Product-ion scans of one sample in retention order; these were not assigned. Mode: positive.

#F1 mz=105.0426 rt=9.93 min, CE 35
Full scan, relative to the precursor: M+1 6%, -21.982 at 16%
50.3026, 309; 50.7228, 259; 50.8332, 353; 51.2335, 299; 53.1586, 292; 53.3227, 321; 54.6346, 318; 60.9180, 331; 67.0868, 330; 73.0075, 303; 87.5657, 321; 87.7033, 435; 87.7060, 999; 96.5307, 338; 97.6992, 356

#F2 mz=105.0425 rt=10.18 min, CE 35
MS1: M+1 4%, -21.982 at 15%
54.9611, 901; 61.9487, 863; 88.9880, 818; 94.1265, 999

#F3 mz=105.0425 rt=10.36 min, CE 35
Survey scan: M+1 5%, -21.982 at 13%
50.0433, 750; 53.9923, 830; 54.9201, 703; 54.9477, 730; 67.9189, 764; 70.0080, 705; 82.0571, 999

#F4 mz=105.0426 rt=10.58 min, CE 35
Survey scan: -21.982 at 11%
55.5606, 540; 63.3357, 620; 63.5153, 637; 68.2071, 592; 70.6457, 700; 73.3321, 680; 87.7021, 999; 87.7045, 743; 93.8436, 616; 94.2006, 676; 94.4566, 621

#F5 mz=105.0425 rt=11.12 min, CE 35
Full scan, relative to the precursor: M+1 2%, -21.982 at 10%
54.9478, 751; 54.9564, 816; 74.9922, 762; 93.9185, 816; 93.9242, 849; 93.9630, 999

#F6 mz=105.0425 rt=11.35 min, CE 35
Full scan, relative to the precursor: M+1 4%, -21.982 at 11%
70.5765, 345; 74.3801, 395; 78.4242, 380; 87.7049, 999

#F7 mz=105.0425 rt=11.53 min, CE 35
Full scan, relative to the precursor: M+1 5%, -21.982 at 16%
58.1219, 351; 64.0566, 414; 66.8444, 365; 70.8734, 453; 72.3818, 378; 77.8125, 446; 87.6987, 487; 87.7016, 999

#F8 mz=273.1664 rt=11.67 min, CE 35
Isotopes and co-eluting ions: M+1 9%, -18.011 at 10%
54.9522, 85; 62.0229, 83; 74.0229, 76; 77.9146, 91; 80.9783, 87; 91.8617, 127; 273.1666, 999

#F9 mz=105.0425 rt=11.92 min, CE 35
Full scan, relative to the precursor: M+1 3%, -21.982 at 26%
58.3140, 435; 62.8938, 400; 66.1852, 402; 67.6608, 445; 70.5576, 406; 77.5337, 476; 87.7101, 999

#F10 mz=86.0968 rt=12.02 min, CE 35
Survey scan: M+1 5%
54.0637, 136; 55.0306, 140; 61.9751, 118; 71.0735, 542; 86.0969, 999

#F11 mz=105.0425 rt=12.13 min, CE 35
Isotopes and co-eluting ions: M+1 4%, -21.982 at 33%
53.0029, 681; 54.9455, 721; 63.9321, 637; 76.0424, 687; 81.0457, 999; 91.8623, 935; 93.8680, 834

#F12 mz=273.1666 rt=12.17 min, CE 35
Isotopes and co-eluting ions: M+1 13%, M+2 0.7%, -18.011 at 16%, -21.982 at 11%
56.9351, 9; 81.0433, 11; 91.8638, 12; 104.9200, 10; 131.0630, 11; 196.2285, 11; 221.1690, 11; 273.1666, 999

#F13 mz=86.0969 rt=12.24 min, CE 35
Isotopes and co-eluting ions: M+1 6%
67.0483, 166; 68.9666, 201; 69.0698, 151; 71.0736, 870; 86.0968, 999

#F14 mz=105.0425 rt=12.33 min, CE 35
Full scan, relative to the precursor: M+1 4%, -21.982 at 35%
54.9135, 436; 61.0848, 999; 81.0302, 441; 101.0304, 484

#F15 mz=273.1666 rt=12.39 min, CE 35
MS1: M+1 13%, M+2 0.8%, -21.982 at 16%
61.9056, 101; 61.9538, 98; 62.0342, 99; 91.8611, 139; 91.8635, 226; 93.9507, 105; 159.1219, 126; 187.1622, 116; 273.1664, 999

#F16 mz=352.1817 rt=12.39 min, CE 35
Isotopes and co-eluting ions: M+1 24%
74.0970, 999; 201.0458, 26; 219.0564, 172; 279.0926, 732

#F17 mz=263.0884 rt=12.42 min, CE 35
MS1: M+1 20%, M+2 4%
77.9401, 25; 81.0402, 32; 91.8612, 36; 91.8637, 59; 94.0773, 26; 96.9801, 31; 154.0775, 120; 158.8923, 28; 166.0928, 29; 185.0416, 36; 186.0495, 215; 196.0870, 36; 248.2709, 25; 263.0883, 999

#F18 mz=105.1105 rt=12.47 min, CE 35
54.9527, 23; 60.0815, 40; 61.0848, 50; 67.0426, 20; 105.1105, 999

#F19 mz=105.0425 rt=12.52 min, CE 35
59.0692, 92; 60.0815, 807; 61.0848, 999; 64.0164, 302

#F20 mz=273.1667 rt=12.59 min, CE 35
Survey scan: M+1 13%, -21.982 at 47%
61.9960, 33; 89.9780, 39; 223.0026, 49; 239.8516, 38; 247.7446, 38; 273.1664, 999

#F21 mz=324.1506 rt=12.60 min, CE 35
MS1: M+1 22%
91.8635, 27; 201.0461, 61; 219.0565, 247; 279.0927, 999

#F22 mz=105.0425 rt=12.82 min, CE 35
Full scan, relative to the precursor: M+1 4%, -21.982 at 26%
54.9607, 750; 58.0579, 784; 61.0847, 999; 67.9349, 657

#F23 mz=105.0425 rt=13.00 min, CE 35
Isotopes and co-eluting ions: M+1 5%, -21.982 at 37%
54.9412, 350; 60.0815, 915; 61.0848, 999; 63.8948, 359; 63.9062, 311; 64.0165, 375

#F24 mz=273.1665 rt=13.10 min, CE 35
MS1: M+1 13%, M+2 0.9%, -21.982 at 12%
91.8627, 118; 113.9398, 119; 241.2085, 107; 249.2885, 125; 258.7971, 119; 273.1664, 999

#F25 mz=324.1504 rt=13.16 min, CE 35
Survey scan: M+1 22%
82.0930, 102; 91.8624, 283; 93.8876, 91; 247.7483, 92; 251.2091, 92; 279.0929, 999; 295.9243, 117; 317.9279, 97

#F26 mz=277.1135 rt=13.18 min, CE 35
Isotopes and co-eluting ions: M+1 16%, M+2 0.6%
54.9421, 130; 54.9479, 138; 62.0367, 110; 62.0443, 109; 62.0457, 106; 66.8951, 117; 91.8623, 472; 94.9324, 113; 248.1765, 164; 277.1136, 999

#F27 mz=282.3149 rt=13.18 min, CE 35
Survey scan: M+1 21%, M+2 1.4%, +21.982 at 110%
51.0782, 205; 60.0817, 260; 79.9684, 255; 110.0293, 301; 196.2279, 292; 242.7995, 288; 249.7904, 348; 268.1114, 298; 282.3151, 999

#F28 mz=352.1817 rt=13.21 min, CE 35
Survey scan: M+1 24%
55.0114, 60; 74.0970, 999; 132.0258, 72; 137.1301, 76; 143.8535, 76; 219.0571, 103; 235.8749, 65; 248.2910, 75; 270.8439, 93; 279.0926, 747; 284.0894, 75; 312.1970, 77; 332.9231, 82; 338.8962, 80

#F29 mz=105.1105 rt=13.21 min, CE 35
60.0814, 43; 61.0848, 50; 65.9360, 8; 70.0319, 8; 88.9469, 9; 93.9808, 10; 105.1105, 999

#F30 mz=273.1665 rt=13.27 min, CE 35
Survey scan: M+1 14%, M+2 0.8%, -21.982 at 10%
67.0554, 33; 85.9125, 40; 91.8632, 52; 91.8808, 37; 100.0590, 37; 196.0245, 53; 198.8603, 46; 247.9846, 54; 273.1664, 999

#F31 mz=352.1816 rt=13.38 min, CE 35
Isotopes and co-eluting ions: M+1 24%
74.0970, 999; 219.0567, 42; 279.0927, 823

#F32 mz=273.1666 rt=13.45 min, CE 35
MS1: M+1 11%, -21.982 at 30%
50.8959, 29; 50.9307, 29; 61.9372, 43; 110.1302, 44; 134.8392, 44; 134.9903, 51; 165.9341, 41; 273.1666, 999

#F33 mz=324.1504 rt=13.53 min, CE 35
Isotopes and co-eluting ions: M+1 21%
201.0461, 91; 219.0567, 382; 279.0927, 999

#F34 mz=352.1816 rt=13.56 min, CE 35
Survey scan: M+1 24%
74.0970, 999; 219.0566, 39; 279.0927, 896

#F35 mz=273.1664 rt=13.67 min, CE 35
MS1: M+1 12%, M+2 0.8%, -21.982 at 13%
52.9619, 49; 75.1071, 54; 87.9635, 69; 91.8626, 166; 128.0701, 61; 174.1677, 60; 200.0331, 79; 202.9286, 68; 248.1143, 67; 273.1666, 999

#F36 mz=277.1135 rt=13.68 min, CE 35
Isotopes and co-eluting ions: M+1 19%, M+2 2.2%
56.0380, 42; 89.1206, 48; 98.8963, 50; 110.0395, 62; 110.0721, 61; 132.9524, 53; 158.9224, 56; 205.1816, 56; 247.9273, 60; 274.8008, 50; 277.1136, 999

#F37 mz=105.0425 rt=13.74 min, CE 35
50.9169, 279; 54.9521, 305; 60.0814, 988; 61.0847, 999; 70.1039, 295; 81.0502, 358; 92.9394, 304; 101.8496, 312

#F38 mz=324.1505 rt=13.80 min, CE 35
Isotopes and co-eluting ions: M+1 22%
93.9596, 32; 94.0766, 30; 110.9712, 24; 219.0566, 59; 234.2036, 28; 244.1525, 26; 279.0927, 999; 281.0354, 29

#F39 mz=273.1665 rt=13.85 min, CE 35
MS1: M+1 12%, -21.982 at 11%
62.0673, 6; 80.0115, 6; 80.9361, 7; 80.9765, 9; 93.9313, 8; 93.9369, 7; 94.0097, 8; 94.0726, 7; 94.9410, 8; 98.0539, 7; 126.9869, 8; 130.8572, 7; 196.0973, 8; 252.0554, 7; 273.1666, 999

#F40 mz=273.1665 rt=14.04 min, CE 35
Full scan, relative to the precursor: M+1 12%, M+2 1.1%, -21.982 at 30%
50.9603, 33; 54.9329, 35; 91.8632, 67; 130.8693, 34; 131.9647, 36; 273.1665, 999

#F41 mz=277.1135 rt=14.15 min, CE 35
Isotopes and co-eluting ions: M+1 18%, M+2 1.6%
52.9762, 11; 54.9557, 11; 54.9587, 12; 61.9026, 10; 65.8927, 11; 72.9703, 12; 91.8626, 11; 97.0985, 13; 131.1170, 13; 148.8519, 12; 158.8641, 12; 159.0439, 12; 186.0165, 13; 196.1455, 12; 247.9096, 12; 248.1655, 13; 277.1136, 999

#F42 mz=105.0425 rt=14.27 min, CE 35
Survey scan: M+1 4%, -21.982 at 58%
58.0658, 104; 59.0692, 122; 60.0815, 877; 61.0848, 999; 64.0164, 160

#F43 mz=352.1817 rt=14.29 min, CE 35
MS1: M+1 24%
74.0970, 999; 201.0459, 44; 219.0566, 192; 279.0927, 618

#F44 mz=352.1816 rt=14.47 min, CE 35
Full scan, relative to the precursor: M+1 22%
74.0970, 999; 219.0564, 48; 279.0926, 936

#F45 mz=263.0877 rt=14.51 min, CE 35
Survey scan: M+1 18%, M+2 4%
54.9501, 22; 54.9587, 23; 62.0618, 25; 69.0654, 22; 91.8632, 48; 94.0538, 27; 123.0349, 29; 127.8383, 25; 129.1264, 28; 154.0774, 160; 184.0333, 30; 185.0411, 38; 186.0495, 228; 225.8811, 24; 263.0883, 999

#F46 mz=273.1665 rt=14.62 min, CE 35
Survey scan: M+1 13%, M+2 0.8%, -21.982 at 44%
50.0607, 6; 74.0970, 9; 91.8617, 19; 91.8642, 11; 163.0146, 8; 196.0294, 9; 196.1020, 11; 196.1527, 12; 248.1853, 10; 248.3006, 10; 273.1666, 999

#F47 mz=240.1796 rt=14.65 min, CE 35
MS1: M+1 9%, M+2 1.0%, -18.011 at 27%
59.0498, 469; 81.0039, 449; 89.0602, 859; 94.0249, 497; 104.0646, 512; 171.8422, 508; 195.1225, 999; 196.1866, 662

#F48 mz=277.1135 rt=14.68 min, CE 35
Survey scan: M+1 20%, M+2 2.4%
80.9904, 38; 81.0335, 35; 83.9610, 35; 89.1079, 35; 93.0248, 37; 93.9174, 31; 94.0095, 36; 121.8790, 34; 150.0613, 32; 159.1915, 36; 219.0623, 36; 235.2901, 32; 259.1792, 38; 277.1135, 999

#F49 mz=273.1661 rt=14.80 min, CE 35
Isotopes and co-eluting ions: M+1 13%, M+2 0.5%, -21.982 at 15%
91.8618, 7; 273.1667, 999

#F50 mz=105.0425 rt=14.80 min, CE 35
50.3818, 190; 50.7834, 225; 52.8289, 242; 55.7707, 221; 60.0814, 706; 60.1392, 222; 61.0848, 999; 62.8495, 230; 70.4595, 262; 87.7052, 610; 87.7076, 294

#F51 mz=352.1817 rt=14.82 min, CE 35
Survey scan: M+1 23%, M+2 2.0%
74.0970, 999; 201.0458, 24; 219.0567, 109; 279.0927, 769

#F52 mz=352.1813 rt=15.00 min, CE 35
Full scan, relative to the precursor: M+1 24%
74.0970, 999; 201.0459, 44; 219.0566, 220; 279.0927, 611

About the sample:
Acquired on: Thermo Q Exactive Orbitrap
Study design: Retinal metabolite changes in transgenic Xenopus laevis after optic nerve crush injury, compared with sham surgery and uninjured contralateral controls. Retinas were sampled 12 and 27 days after injury, with pooled retinas per sample.
Sample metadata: run type: pooled QC; material: Eye tissue; chromatography: HILIC; Thermo Accucore Amide HILIC (150 x 2.1mm, 2.6um)
Data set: Metabolomic analysis of Axon Regeneration in Xenopus laevis Retina
